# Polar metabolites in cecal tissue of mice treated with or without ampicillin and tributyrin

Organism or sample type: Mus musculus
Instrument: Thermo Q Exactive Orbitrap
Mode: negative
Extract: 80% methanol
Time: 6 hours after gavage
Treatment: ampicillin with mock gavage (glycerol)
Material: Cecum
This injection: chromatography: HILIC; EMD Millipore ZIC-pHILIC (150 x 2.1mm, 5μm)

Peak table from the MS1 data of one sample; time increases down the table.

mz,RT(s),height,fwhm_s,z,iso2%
325.202,171,9.5e4,9,-,-
184.098,171,9.3e4,7,-,-
391.180,171,9.1e4,5,-,-
214.109,171,8.9e4,7,-,-
183.103,171,8.9e4,7,-,-
203.093,171,8.8e4,11,-,-
234.064,171,8.7e4,7,-,-
199.134,171,8.5e4,21,-,-
200.129,171,8.1e4,7,-,-
241.108,171,8.0e4,9,-,-
144.103,171,8.0e4,9,-,-
214.054,171,8.0e4,5,-,-
331.249,171,7.8e4,7,-,-
186.114,171,7.8e4,18,-,-
227.093,171,7.5e4,9,-,-
211.098,171,7.3e4,9,-,-
245.103,171,7.3e4,9,-,-
353.233,171,7.2e4,12,-,-
289.129,171,7.1e4,9,-,-
269.139,171,6.9e4,25,-,-
206.061,171,6.8e4,7,-,-
197.082,171,6.4e4,11,-,-
152.072,171,6.3e4,7,-,-
162.023,171,6.2e4,7,-,-
285.207,171,6.2e4,9,-,-
257.140,171,6.0e4,7,-,-
233.103,171,5.9e4,9,-,-
213.113,171,5.8e4,16,-,-
185.046,171,5.7e4,7,-,-
435.252,171,5.7e4,9,-,-
243.087,171,5.5e4,7,-,-
345.228,171,5.5e4,9,-,-
127.040,171,5.5e4,9,-,-
238.109,171,5.4e4,11,-,-
79.957,171,5.0e4,11,-,-
277.129,171,4.9e4,7,-,-
257.176,171,4.6e4,9,-,-
137.024,171,4.5e4,9,-,-
765.444,172,4.7e5,9,1,-
497.167,172,4.4e5,9,-,-
460.284,172,4.4e5,7,1,-
449.327,172,4.0e5,7,1,-
510.253,172,3.9e5,9,1,-
466.294,172,3.2e5,9,-,-
793.439,172,3.1e5,7,1,-
665.283,172,2.8e5,5,-,-
598.374,172,2.7e5,7,-,-
468.249,172,2.5e5,9,-,-
609.364,172,2.4e5,16,-,-
562.316,172,2.4e5,9,-,-
482.121,172,2.3e5,9,-,-
457.235,172,2.2e5,11,-,-
511.328,172,1.8e5,9,-,-
580.362,172,1.8e5,7,-,-
461.268,172,1.8e5,11,-,-
479.336,172,1.7e5,11,-,-
550.296,172,1.6e5,5,-,-
523.361,172,1.3e5,12,-,-
554.382,172,1.3e5,7,-,-
494.362,172,1.3e5,9,-,-
633.400,172,1.2e5,11,-,-
445.296,172,1.1e5,7,-,-
490.330,172,1.1e5,9,-,-
573.273,172,1.1e5,7,-,-
660.343,172,9.9e4,7,-,-
606.377,172,9.8e4,7,-,-
458.261,172,9.7e4,7,-,-
553.336,172,8.6e4,7,-,-
253.051,173,3.2e5,7,-,-
204.124,173,1.8e5,7,-,-
225.161,173,1.6e5,7,-,-
407.280,173,1.2e5,7,-,-
233.039,173,9.4e4,7,-,-
190.054,173,9.1e4,7,-,-
110.025,173,8.7e4,11,-,-
206.082,173,7.6e4,7,-,-
170.082,173,7.6e4,22,-,-
241.119,173,7.3e4,9,-,-
199.061,173,6.9e4,9,-,-
99.009,173,6.4e4,21,-,-
119.035,173,5.9e4,18,-,-
517.229,174,4.1e5,7,-,-
496.304,174,2.9e5,7,-,-
520.268,174,2.6e5,7,1,-
519.245,174,1.9e5,7,-,-
690.330,174,1.6e5,7,-,-
657.392,174,1.5e5,5,-,-
559.333,174,1.4e5,9,-,-
544.269,174,1.3e5,9,-,-
611.379,174,8.4e4,5,-,-
594.342,174,8.3e4,9,-,-
114.936,175,1.6e5,21,-,-
143.035,175,6.7e4,16,-,-
695.466,175,1.1e5,82,-,-
791.594,175,7.1e4,13,-,-
101.025,177,1.6e5,41,-,-
116.935,177,7.8e4,31,-,-
96.970,177,6.6e4,44,-,-
487.412,177,1.9e5,11,1,-
723.494,177,1.0e5,7,1,-
